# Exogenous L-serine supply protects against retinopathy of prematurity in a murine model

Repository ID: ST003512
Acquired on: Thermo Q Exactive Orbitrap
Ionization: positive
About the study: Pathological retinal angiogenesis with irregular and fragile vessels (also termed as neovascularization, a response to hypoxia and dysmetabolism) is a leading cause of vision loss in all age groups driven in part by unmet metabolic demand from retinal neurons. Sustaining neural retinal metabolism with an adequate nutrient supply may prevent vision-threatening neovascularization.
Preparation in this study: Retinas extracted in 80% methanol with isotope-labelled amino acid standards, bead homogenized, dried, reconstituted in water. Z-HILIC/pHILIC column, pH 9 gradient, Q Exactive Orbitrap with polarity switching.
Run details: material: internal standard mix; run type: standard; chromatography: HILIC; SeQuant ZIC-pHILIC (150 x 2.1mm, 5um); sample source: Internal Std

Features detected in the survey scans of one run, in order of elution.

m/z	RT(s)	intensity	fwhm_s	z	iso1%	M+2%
139.0499	192	8.9e3	12	-	-	-
204.9389	192	8.2e3	5	-	-	-
152.0701	192	8.0e3	6	-	-	-
164.1065	192	7.3e3	9	-	-	-
230.2470	193	5.5e4	9	-	-	-
233.1164	193	4.5e4	6	-	-	-
312.0347	193	1.5e4	9	-	-	-
336.8953	193	1.5e4	8	-	-	-
393.0326	193	1.3e4	5	-	-	-
253.9318	193	1.3e4	10	-	-	-
329.1132	195	3.7e4	6	-	-	-
142.1224	195	3.0e4	20	-	-	-
295.2106	195	2.6e4	6	-	-	-
391.0350	195	2.6e4	6	-	-	-
146.9475	195	2.5e4	30	-	-	-
87.0445	195	2.4e4	28	-	-	-
456.3152	195	2.2e4	7	-	-	-
201.1590	195	1.7e4	8	-	-	-
383.2624	195	1.4e4	5	-	-	-
146.0597	195	1.1e4	7	-	-	-
151.0112	195	1.1e4	12	-	-	-
233.1739	195	8.3e3	6	-	-	-
246.2418	196	4.2e4	10	-	-	-
152.0160	196	3.2e4	7	-	-	-
155.1061	196	2.9e4	20	-	-	-
221.8966	196	2.3e4	21	-	-	-
99.0443	196	1.3e4	16	-	-	-
182.1169	196	1.3e4	18	-	-	-
165.0476	196	9.7e3	5	-	-	-
213.1014	196	9.2e3	5	-	-	-
144.9505	197	5.5e4	20	-	-	-
154.1222	197	3.6e4	113	-	-	-
152.0493	197	3.3e4	7	-	-	-
218.1379	197	2.7e4	8	-	-	-
165.0905	197	2.6e4	13	-	-	-
210.1117	197	2.2e4	7	-	-	-
115.0754	197	2.1e4	23	-	-	-
168.0650	197	1.9e4	8	-	-	-
151.9652	197	1.9e4	9	-	-	-
163.1224	197	1.2e4	7	-	-	-
